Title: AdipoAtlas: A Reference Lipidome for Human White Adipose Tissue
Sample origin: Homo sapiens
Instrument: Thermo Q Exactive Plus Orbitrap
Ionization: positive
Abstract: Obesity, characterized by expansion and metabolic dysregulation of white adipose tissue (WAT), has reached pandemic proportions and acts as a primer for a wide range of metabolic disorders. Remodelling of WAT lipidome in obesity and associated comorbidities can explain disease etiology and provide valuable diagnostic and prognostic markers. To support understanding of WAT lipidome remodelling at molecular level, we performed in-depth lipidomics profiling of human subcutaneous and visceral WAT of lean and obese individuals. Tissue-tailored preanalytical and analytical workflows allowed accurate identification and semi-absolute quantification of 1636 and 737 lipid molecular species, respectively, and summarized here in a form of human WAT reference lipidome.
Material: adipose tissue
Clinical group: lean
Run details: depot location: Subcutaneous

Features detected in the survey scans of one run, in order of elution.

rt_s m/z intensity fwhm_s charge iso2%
60 350.187 8.1e5 3 - -
60 270.978 7.7e5 6 - -
60 279.144 7.1e5 11 - -
60 203.089 7.0e5 9 - -
60 229.155 6.9e5 6 - -
60 411.223 6.6e5 9 - -
61 253.128 5.4e6 12 1 -
61 372.223 3.0e6 9 - -
61 243.183 2.6e6 10 2 -
61 340.197 1.9e6 11 - -
61 204.123 1.9e6 10 - -
61 209.138 1.5e6 10 - -
61 177.112 1.1e6 11 - -
61 187.058 1.1e6 10 - -
61 253.066 1.0e6 10 - -
61 467.301 8.7e5 8 - -
61 185.129 8.5e5 10 - -
61 122.097 6.2e5 10 - -
61 270.155 4.7e6 11 1 -
61 201.073 1.8e6 8 - -
61 313.209 1.2e6 9 - -
61 504.302 1.0e6 8 - -
61 106.087 9.7e5 12 - -
61 340.259 8.9e5 10 - -
61 257.099 8.6e5 10 - -
61 485.359 8.4e5 9 - -
61 135.059 7.7e5 5 - -
61 456.244 6.5e5 5 - -
61 278.186 5.6e5 4 - -
61 149.019 5.2e5 4 - -
62 529.400 5.7e6 8 1 -
62 149.129 3.4e6 8 - -
62 348.210 2.7e6 11 - -
62 416.249 2.5e6 8 1 -
62 135.003 1.6e6 7 - -
62 323.170 1.1e6 10 - -
62 102.128 9.9e5 23 - -
62 342.212 9.4e5 12 - -
62 442.228 9.1e5 10 - -
62 383.214 8.0e5 11 - -
62 130.086 7.7e5 10 - -
62 548.328 6.3e5 6 - -
62 130.159 5.4e5 10 - -
62 398.202 5.2e5 5 - -
62 460.275 1.5e6 9 - -
62 116.144 1.0e6 7 - -
62 183.101 8.9e5 5 - -
62 280.092 7.0e5 8 - -
62 381.172 6.7e5 9 - -
62 161.019 6.6e5 4 - -
62 214.084 5.6e5 8 - -
63 244.198 3.6e6 10 2 -
63 179.965 3.5e6 9 - -
63 181.963 1.7e6 9 - -
63 214.948 1.5e6 9 - -
63 170.190 1.1e6 8 - -
63 258.110 9.8e5 8 - -
63 228.121 8.1e5 14 - -
63 298.150 6.7e5 7 - -
63 216.946 6.4e5 6 - -
64 223.118 4.5e6 10 - -
64 236.184 2.8e6 10 - -
64 152.100 1.2e6 10 - -
64 284.207 5.3e5 9 - -
65 380.169 3.0e6 11 - -
65 240.144 1.6e6 10 - -
65 179.091 3.2e6 10 - -
65 296.170 3.0e6 10 - -
65 215.125 1.7e6 10 - -
65 196.118 1.5e6 10 - -
65 128.046 1.0e6 11 - -
65 232.108 9.9e5 10 - -
65 129.102 8.4e5 13 - -
65 116.071 8.3e5 10 - -
65 227.175 8.3e5 12 - -
65 270.191 7.5e5 9 - -
65 237.133 6.5e5 8 - -
66 246.124 3.5e6 11 1 -
66 430.244 2.5e6 6 1 -
66 225.110 2.3e6 12 - -
66 117.055 2.0e6 10 - -
66 157.084 1.2e6 10 - -
66 357.214 1.2e6 5 2 -
66 298.186 8.4e5 9 - -
66 253.105 7.2e5 10 - -
66 284.170 6.6e5 9 - -
66 217.121 1.0e6 8 - -
66 223.094 7.9e5 9 - -
66 237.110 7.2e5 9 - -
66 267.120 6.8e5 10 - -
66 254.160 6.6e5 10 - -
66 181.084 6.3e5 10 - -
66 197.079 5.3e5 10 - -
66 226.165 5.3e5 8 - -
67 358.187 4.6e6 13 1 -
67 195.088 2.5e6 12 - -
67 283.151 1.1e6 10 - -
67 211.094 9.3e5 10 - -
67 317.157 6.2e5 6 - -
67 271.115 5.5e5 7 - -
